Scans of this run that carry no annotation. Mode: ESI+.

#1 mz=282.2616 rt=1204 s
69.0696=987
71.0849=358
81.0722=247
83.0844=999
86.0607=236
93.0727=228
95.0860=397
97.0635=178
97.1011=727
100.0750=358
107.0862=236
111.0804=231
111.1172=254
135.1177=253

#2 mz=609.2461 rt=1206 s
521.2429=250
531.3398=285
549.2469=265
591.2576=999

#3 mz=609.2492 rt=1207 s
151.1416=392
184.0608=432
191.1311=416
317.2379=392
439.6887=424
559.2130=432
560.2239=520
591.2424=999
592.2706=464
593.2515=416

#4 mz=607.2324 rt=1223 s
163.1166=967
257.0895=809
547.2352=999

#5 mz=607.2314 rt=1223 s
217.1655=649
547.2317=999

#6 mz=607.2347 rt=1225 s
205.1541=999

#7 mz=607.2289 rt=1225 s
167.1274=880
175.1533=925
313.1614=820
548.2222=999

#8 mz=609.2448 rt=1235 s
83.0815=413
591.2609=999
592.2624=766

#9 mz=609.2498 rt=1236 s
186.2139=361
187.1430=186
549.2205=203
559.2353=228
591.2546=999
592.2486=368
592.3170=344

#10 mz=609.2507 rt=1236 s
531.2397=136
559.3287=120
591.2620=999
592.2386=261

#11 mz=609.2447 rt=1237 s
372.7978=114
531.1929=119
531.2435=221
559.2311=164
577.3044=100
591.2604=999
592.2626=394
592.3352=186
593.2260=104

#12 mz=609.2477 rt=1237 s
531.2357=118
559.2271=168
591.2542=999
592.2599=415
593.2624=165

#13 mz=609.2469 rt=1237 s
531.2432=154
550.2459=53
551.2524=56
559.2312=123
559.3171=58
560.2260=56
562.5713=62
577.2394=66
578.2230=69
591.2561=999
592.2612=230
593.2543=135
593.3796=59
597.2926=63

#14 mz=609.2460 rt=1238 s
295.2218=48
485.2115=67
516.2338=48
531.2452=110
549.2659=85
550.2454=97
559.2518=164
560.2481=66
577.2696=94
578.2984=49
591.2547=999
592.2646=375
593.2883=86

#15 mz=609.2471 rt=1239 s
531.2390=152
532.2399=69
549.2515=51
550.2565=66
559.2288=103
560.2391=61
591.2595=999
592.2527=337
593.2375=61

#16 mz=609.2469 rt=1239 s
515.2506=53
531.2433=182
549.2463=60
550.2426=54
559.2256=103
560.2133=57
591.2592=999
592.2628=391
593.2754=63
593.3384=56

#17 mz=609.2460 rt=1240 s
531.2377=161
550.2574=60
559.2264=103
591.2599=999
592.2598=340
593.2484=59
593.3178=50

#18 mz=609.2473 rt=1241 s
531.2273=148
532.2388=82
559.2266=92
559.3113=48
560.2259=58
591.2610=999
592.2605=461
593.2670=81

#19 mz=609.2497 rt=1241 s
531.2392=144
532.2886=85
549.2590=53
550.3174=65
559.2335=108
591.2572=999
592.2640=427
593.2405=96
593.3420=63

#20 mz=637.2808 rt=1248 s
393.0839=74
525.1787=90
525.2374=82
581.2405=999
582.2404=372
583.2617=71

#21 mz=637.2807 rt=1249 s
229.1190=46
337.0247=60
393.0856=92
525.1839=117
526.1850=50
581.2390=999
582.2381=407

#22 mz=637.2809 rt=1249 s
161.1502=60
189.1823=44
393.0884=64
525.1731=160
526.1757=71
526.2838=41
581.2419=999
582.2452=453
583.2621=117

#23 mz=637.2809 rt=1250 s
164.1469=31
393.0758=82
525.1971=78
526.2181=53
581.2435=999
582.2477=293
583.2477=70
583.3220=34

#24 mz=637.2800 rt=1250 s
393.0856=62
393.1470=56
449.1521=46
525.1761=115
526.1846=40
581.2399=999
581.5226=45
582.2382=341
583.2429=50

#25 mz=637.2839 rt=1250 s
141.1237=45
337.0232=43
393.1001=56
525.1851=84
526.2079=54
581.2441=999
582.2484=334
583.2526=60

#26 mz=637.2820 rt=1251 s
83.0447=51
320.1878=53
337.0225=92
393.0866=72
525.1763=131
525.2538=72
581.2425=999
582.2477=365

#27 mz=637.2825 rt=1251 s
337.0393=63
393.0775=74
525.1870=153
581.2383=999
581.4163=78
582.2374=378
582.3319=78

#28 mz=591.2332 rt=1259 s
591.2545=999

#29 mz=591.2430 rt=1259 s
233.1048=963
460.2664=999
589.4809=890

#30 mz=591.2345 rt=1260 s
496.8562=999

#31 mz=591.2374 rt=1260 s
591.2557=999
591.5047=37
591.5887=25

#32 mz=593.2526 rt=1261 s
221.1643=76
591.2620=999

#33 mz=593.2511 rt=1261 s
533.2591=156
591.2567=999

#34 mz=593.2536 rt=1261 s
534.2453=96
590.2476=78
591.2570=999

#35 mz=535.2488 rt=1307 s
99.0837=874
447.1924=928
447.2750=999

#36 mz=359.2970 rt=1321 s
67.0537=209
69.0711=187
71.0855=999
81.0700=526
83.0864=355
85.1009=817
95.0867=701
97.1014=332
99.1175=285
109.1010=406
111.1151=144
123.1168=190
267.2667=190
341.3027=219

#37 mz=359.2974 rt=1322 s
67.0541=187
69.0683=219
71.0858=999
81.0699=556
83.0849=419
85.1004=977
95.0854=724
97.1008=359
109.1020=395
111.1176=214
123.1165=430
137.1353=130
267.2679=229
341.3029=241

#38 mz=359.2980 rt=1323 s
67.0549=162
69.0676=160
71.0848=999
81.0694=450
83.0858=286
85.1015=875
95.0854=982
97.1016=398
99.1190=151
109.1013=451
123.1160=228
137.1328=146
267.2640=253
341.3023=209

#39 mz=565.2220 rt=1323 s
111.1176=870
503.2502=999
521.2637=838

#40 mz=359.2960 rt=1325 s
67.0546=263
69.0700=210
71.0869=964
81.0694=455
83.0855=348
85.1013=999
95.0868=724
97.1008=326
99.1171=146
109.1021=463
111.1179=198
123.1158=235
267.2667=234
341.3013=249

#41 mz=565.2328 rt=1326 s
121.0961=55
137.1489=66
205.1020=56
219.1737=56
341.3146=46
503.2792=63
504.2309=49
521.2633=72
565.2399=999

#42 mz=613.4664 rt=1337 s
95.0858=577
109.1015=605
111.1178=365
133.1119=354
163.1466=320
173.1380=314
180.2041=320
259.1985=890
261.2213=634
333.2713=417
335.2534=999
337.2765=542
595.4669=594
596.4762=771

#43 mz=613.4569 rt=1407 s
67.0538=309
93.0680=330
109.1021=468
123.1158=288
145.0969=284
149.1308=364
259.2029=523
261.2170=619
333.2351=569
335.2586=999
337.2717=782
515.3856=259
595.4547=418
596.4699=251

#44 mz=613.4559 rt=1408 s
67.0536=272
95.0837=263
109.1016=248
241.1879=202
259.2053=253
261.2251=196
263.2388=341
311.2273=296
333.2447=299
335.2576=999
336.2593=217
337.2745=404
595.4726=540
596.4719=226

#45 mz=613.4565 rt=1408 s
67.0565=223
109.0998=294
119.0820=218
123.1186=185
147.1368=223
259.2022=233
261.2255=425
333.2412=335
335.2552=999
336.2707=316
337.2617=681
489.3526=187
595.4659=342
596.4605=226

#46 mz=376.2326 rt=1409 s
161.1671=371
171.1115=393
210.1539=407
292.2038=878
293.1953=921
302.0882=393
302.1823=999
303.1750=471

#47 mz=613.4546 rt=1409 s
109.1024=357
119.0790=313
121.0975=309
123.1083=297
133.1022=345
135.1151=365
163.1512=285
261.2172=433
335.2621=999
336.2649=281
337.2647=658
521.4395=293
595.4487=558
596.4661=417

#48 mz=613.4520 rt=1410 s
109.1000=472
123.1232=304
133.1043=317
161.1288=418
163.1461=253
217.1860=260
259.2115=371
333.2370=425
335.2554=999
336.2528=334
337.2707=689
449.3440=250
595.4970=850
596.4674=334

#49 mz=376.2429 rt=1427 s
209.1207=423
219.1364=415
292.2221=753
293.1927=668
302.1805=999

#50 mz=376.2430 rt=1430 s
209.1251=373
218.1310=235
292.1994=243
293.1838=304
302.1931=999

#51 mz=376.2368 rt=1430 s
209.1271=925
275.1711=671
292.2018=418
293.1841=999
302.1864=860
358.2491=893

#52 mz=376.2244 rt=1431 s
209.1281=295
209.1591=295
292.2029=662
293.1997=508
302.1780=999

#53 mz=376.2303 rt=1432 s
126.0498=234
209.1300=247
218.1047=226
292.2046=386
293.1898=370
302.1883=999

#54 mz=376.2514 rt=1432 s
209.1277=519
274.1915=519
292.1967=980
292.2579=493
293.1883=589
294.1805=397
302.1857=999

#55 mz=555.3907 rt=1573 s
143.0790=747
299.1676=999
441.2594=722

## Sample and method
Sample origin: Eremophila compacta
Acquired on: micrOTOF-Q II
Phylogenetic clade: h10
Setting: eremean
Material: leaf extract
Project: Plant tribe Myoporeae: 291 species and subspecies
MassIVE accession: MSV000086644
